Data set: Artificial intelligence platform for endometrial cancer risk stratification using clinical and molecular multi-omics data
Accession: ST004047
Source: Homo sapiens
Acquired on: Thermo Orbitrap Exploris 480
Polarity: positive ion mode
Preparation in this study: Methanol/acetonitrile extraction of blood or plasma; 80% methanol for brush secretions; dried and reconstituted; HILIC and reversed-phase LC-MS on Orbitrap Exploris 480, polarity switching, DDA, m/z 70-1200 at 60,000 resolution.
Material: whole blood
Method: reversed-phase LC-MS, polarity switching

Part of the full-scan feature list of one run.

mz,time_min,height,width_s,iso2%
134.996,1.98,1.3e6,105,-
307.012,1.99,4.8e5,28,-
289.008,1.99,4.2e5,36,-
263.028,2.03,8.6e5,45,-
278.010,2.03,5.1e5,66,-
180.978,2.06,2.4e6,129,-
82.014,2.06,2.2e6,11,-
82.998,2.06,8.3e5,37,-
279.005,2.06,4.7e5,56,-
177.087,2.06,4.4e5,64,-
70.013,2.07,3.9e6,5,-
84.044,2.07,9.5e5,129,-
420.970,2.07,7.4e5,93,-
81.070,2.13,1.2e6,89,-
292.985,2.13,8.7e5,88,-
258.998,2.14,4.0e6,71,-
73.065,2.14,4.2e5,108,-
169.097,2.15,7.7e5,9,-
376.041,2.15,6.3e5,60,-
70.013,2.16,4.2e6,4,-
198.989,2.16,9.3e5,121,-
368.998,2.16,7.0e5,86,-
300.024,2.16,5.6e5,116,-
158.996,2.17,2.0e6,114,-
260.995,2.17,6.3e5,68,-
240.987,2.18,9.2e5,58,-
225.043,2.18,5.4e5,101,-
420.031,2.18,4.7e5,54,-
221.093,2.20,7.5e5,9,-
177.007,2.31,2.4e6,114,-
82.014,2.35,1.6e6,23,-
70.013,2.36,3.6e6,8,-
347.015,2.38,1.4e6,99,-
82.537,2.39,2.1e6,15,-
195.017,2.41,4.7e5,98,-
230.115,2.42,1.5e6,9,-
70.013,2.44,3.9e6,6,-
208.133,2.44,2.4e6,10,-
246.089,2.44,4.1e5,9,-
274.976,2.49,2.8e6,89,-
70.013,2.54,3.3e6,2,-
357.066,2.54,6.1e5,115,-
101.008,2.56,4.6e6,11,-
483.970,2.56,5.1e5,94,-
372.101,2.57,1.4e6,111,-
104.992,2.60,2.3e6,44,-
82.537,2.60,1.6e6,7,-
70.013,2.61,4.1e6,18,-
256.965,2.61,2.0e6,86,-
338.967,2.61,1.7e6,91,-
80.050,2.69,1.0e6,7,-
373.098,2.69,8.5e5,92,-
163.018,2.70,7.7e5,90,-
101.008,2.72,3.7e6,5,-
88.023,2.73,1.8e6,5,-
821.886,2.75,8.9e5,17,-
150.969,2.81,7.8e5,51,-
195.123,2.81,4.5e5,41,-
101.008,2.82,3.5e6,5,-
417.998,2.82,7.4e5,92,-
217.105,2.83,1.6e6,24,-
70.013,2.86,3.5e6,4,-
371.101,2.88,4.7e6,112,-
223.064,2.88,2.0e6,95,-
88.023,2.89,1.7e6,7,-
70.013,2.91,3.0e6,3,-
104.992,2.94,2.1e6,9,-
70.013,2.97,3.3e6,5,-
101.008,2.97,3.1e6,3,-
72.937,2.97,4.7e5,51,-
95.086,2.97,4.7e5,78,-
82.537,2.98,1.3e6,17,-
355.070,3.01,3.6e6,112,-
132.958,3.01,1.6e6,52,-
299.062,3.01,9.2e5,83,-
70.013,3.02,3.4e6,9,-
82.014,3.02,9.1e5,13,-
364.978,3.04,4.6e5,74,-
290.948,3.06,9.6e5,57,-
101.008,3.08,2.7e6,17,-
88.023,3.10,1.8e6,13,-
99.080,3.11,4.1e5,66,-
104.992,3.14,2.1e6,9,-
70.013,3.16,3.9e6,7,-
303.023,3.19,5.0e5,128,-
691.011,3.20,6.2e5,82,-
278.954,3.20,5.0e5,42,-
82.537,3.22,1.5e6,7,-
124.024,3.25,3.7e6,8,-
88.023,3.25,2.0e6,4,-
104.992,3.25,1.9e6,43,-
81.070,3.25,1.1e6,14,-
70.013,3.27,4.2e6,11,-
367.991,3.27,2.8e6,313,-
80.050,3.29,1.6e6,22,-
82.014,3.29,1.1e6,61,-
88.023,3.31,2.2e6,3,-
118.123,3.32,2.6e6,11,-
308.085,3.32,9.0e5,5,-
324.059,3.32,5.0e5,5,-
